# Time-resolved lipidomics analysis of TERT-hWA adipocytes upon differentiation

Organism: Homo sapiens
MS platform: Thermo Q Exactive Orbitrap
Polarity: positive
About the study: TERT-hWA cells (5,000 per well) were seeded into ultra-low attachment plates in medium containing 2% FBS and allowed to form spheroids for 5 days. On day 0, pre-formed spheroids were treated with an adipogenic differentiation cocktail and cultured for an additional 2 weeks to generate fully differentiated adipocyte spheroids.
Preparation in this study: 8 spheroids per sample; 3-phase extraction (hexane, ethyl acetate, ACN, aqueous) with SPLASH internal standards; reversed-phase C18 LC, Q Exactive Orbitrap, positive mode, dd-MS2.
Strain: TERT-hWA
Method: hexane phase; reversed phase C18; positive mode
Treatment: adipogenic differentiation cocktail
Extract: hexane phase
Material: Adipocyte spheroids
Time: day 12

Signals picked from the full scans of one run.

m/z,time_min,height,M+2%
317.305,11.69,2.9e4,-
624.641,11.73,2.7e5,-
568.578,11.73,1.9e5,-
1096.046,11.73,1.6e5,-
596.610,11.73,1.0e5,-
318.191,11.73,5.0e4,-
454.293,11.73,4.8e4,-
628.501,11.73,4.4e4,-
964.787,11.73,3.4e4,-
610.625,11.78,1.9e5,-
670.562,11.78,1.3e5,-
675.518,11.78,1.0e5,-
644.495,11.78,6.8e4,-
537.502,11.78,6.1e4,-
696.577,11.78,5.9e4,-
701.532,11.78,5.7e4,-
269.136,11.78,4.7e4,-
276.217,11.78,3.6e4,-
637.459,11.82,3.0e5,-
532.531,11.82,6.7e4,-
604.790,11.82,5.2e4,-
391.107,11.82,4.3e4,-
295.227,11.82,4.2e4,-
328.321,11.82,4.0e4,-
252.997,11.82,3.9e4,-
468.890,11.82,3.9e4,-
281.165,11.82,3.3e4,-
820.779,11.82,3.2e4,-
712.235,11.86,8.0e4,-
702.536,11.86,5.4e4,-
638.572,11.91,4.0e5,-
639.496,11.91,1.8e5,-
372.136,11.91,1.4e5,-
665.512,11.91,1.2e5,-
683.485,11.91,9.7e4,-
339.289,11.91,7.5e4,-
638.537,11.91,5.9e4,-
408.918,11.91,4.7e4,-
557.446,11.91,3.3e4,-
284.993,11.91,3.2e4,-
258.207,11.91,3.2e4,-
634.541,11.95,1.7e5,-
438.349,11.95,7.3e4,-
256.851,11.95,5.2e4,-
448.291,11.95,5.2e4,-
742.437,11.95,5.0e4,-
346.223,11.95,3.8e4,-
1155.973,12.00,4.3e5,-
657.468,12.00,4.0e5,-
313.273,12.00,3.5e5,-
311.258,12.00,3.3e5,-
567.499,12.00,1.9e5,-
416.374,12.00,1.9e5,-
406.281,12.00,1.5e5,-
647.439,12.00,1.3e5,-
770.651,12.00,1.1e5,-
726.461,12.00,1.0e5,-
725.456,12.00,9.2e4,-
585.479,12.00,4.5e4,-
308.207,12.00,4.2e4,-
434.781,12.00,3.5e4,-
541.451,12.00,3.4e4,-
480.354,12.00,3.4e4,-
558.510,12.04,3.8e5,-
504.361,12.04,2.3e5,-
464.374,12.04,1.9e5,-
579.440,12.04,1.6e5,-
633.486,12.04,1.4e5,-
408.230,12.04,1.0e5,-
754.620,12.04,9.4e4,-
979.758,12.04,8.7e4,-
300.217,12.04,5.6e4,-
589.442,12.04,5.5e4,-
352.233,12.04,4.1e4,-
274.171,12.04,4.0e4,-
377.327,12.04,3.6e4,-
283.190,12.04,3.5e4,-
717.388,12.09,1.7e5,-
715.473,12.09,1.1e5,-
296.243,12.09,5.6e4,-
711.597,12.09,4.9e4,-
437.346,12.13,3.8e5,-
744.171,12.13,3.3e5,58
636.557,12.13,1.3e5,-
775.607,12.13,1.3e5,-
332.280,12.13,9.5e4,-
271.115,12.13,4.5e4,-
716.553,12.13,4.1e4,-
288.217,12.13,3.9e4,-
330.300,12.13,3.9e4,-
283.175,12.13,3.8e4,-
399.178,12.13,3.1e4,-
393.299,12.18,1.7e5,-
641.512,12.18,1.4e5,-
534.489,12.18,8.3e4,-
376.060,12.18,6.8e4,-
332.206,12.18,4.5e4,-
562.521,12.18,4.4e4,-
269.175,12.18,3.9e4,-
258.170,12.27,3.9e4,-
283.226,12.27,3.5e4,-
702.567,12.31,7.2e4,-
785.626,12.31,6.6e4,-
271.033,12.31,5.8e4,-
574.541,12.31,4.7e4,-
563.822,12.31,4.1e4,-
334.837,12.31,3.9e4,-
476.906,12.31,3.7e4,-
631.809,12.31,3.7e4,-
569.434,12.36,3.4e5,-
666.531,12.36,3.2e5,-
576.536,12.36,2.8e5,-
671.487,12.36,2.5e5,-
694.562,12.36,1.7e5,-
553.460,12.36,1.1e5,-
724.608,12.36,9.2e4,-
545.457,12.36,9.1e4,-
729.563,12.36,6.9e4,-
676.552,12.36,5.2e4,-
276.879,12.36,4.8e4,-
269.074,12.36,3.9e4,-
342.300,12.36,3.8e4,-
762.820,12.40,4.6e4,-
666.567,12.45,3.2e5,-
736.645,12.45,2.1e5,-
708.614,12.45,1.6e5,-
725.493,12.45,1.5e5,-
722.630,12.45,1.2e5,-
1047.784,12.45,9.1e4,-
514.877,12.45,5.0e4,-
878.740,12.45,4.3e4,-
400.903,12.45,4.2e4,-
301.162,12.45,3.6e4,-
381.300,12.49,2.3e5,-
694.598,12.49,1.2e5,-
393.288,12.49,5.7e4,-
755.580,12.49,5.4e4,-
285.298,12.49,5.2e4,-
886.768,12.49,4.4e4,-
399.308,12.49,4.4e4,-
251.164,12.49,4.3e4,-
293.173,12.49,4.1e4,-
272.222,12.49,4.0e4,-
855.668,12.49,3.5e4,-
429.319,12.49,3.4e4,-
257.100,12.49,3.2e4,-
792.671,12.53,1.6e5,-
551.552,12.53,7.9e4,-
750.623,12.53,6.1e4,-
355.282,12.53,5.6e4,-
428.199,12.53,5.1e4,-
286.238,12.53,4.9e4,-
591.402,12.53,4.4e4,-
270.978,12.53,3.8e4,-
785.569,12.58,1.5e5,-
606.480,12.58,1.1e5,-
668.582,12.58,9.5e4,-
1021.769,12.58,7.9e4,-
626.482,12.58,7.3e4,-
699.476,12.58,6.6e4,-
521.458,12.58,5.3e4,-
351.330,12.58,5.1e4,-
285.242,12.58,4.1e4,-
633.616,12.62,4.1e5,-
609.534,12.62,2.4e5,-
529.462,12.62,2.3e5,-
604.579,12.62,1.8e5,-
570.547,12.62,1.8e5,-
710.630,12.62,1.3e5,-
299.258,12.62,1.2e5,-
597.486,12.62,1.1e5,-
752.641,12.62,8.2e4,-
829.653,12.62,8.0e4,-
696.613,12.62,7.9e4,-
751.563,12.62,6.7e4,-
758.545,12.62,5.0e4,-
299.147,12.62,4.9e4,-
402.358,12.62,4.4e4,-
263.082,12.62,4.3e4,-
717.565,12.67,2.9e5,-
712.609,12.67,2.8e5,-
353.268,12.67,1.1e5,-
590.398,12.67,9.8e4,-
733.538,12.67,6.7e4,-
316.212,12.67,4.8e4,-
443.335,12.67,4.7e4,-
280.212,12.67,4.4e4,-
683.522,12.71,3.0e5,-
706.598,12.71,1.6e5,-
603.496,12.71,6.2e4,-
819.612,12.71,5.1e4,-
757.596,12.71,4.9e4,-
281.165,12.71,4.4e4,-
803.637,12.76,2.5e5,-
791.470,12.76,2.5e5,-
798.574,12.76,2.1e5,-
414.183,12.76,1.2e5,-
698.594,12.76,9.1e4,-
699.498,12.76,8.4e4,-
703.547,12.76,7.5e4,-
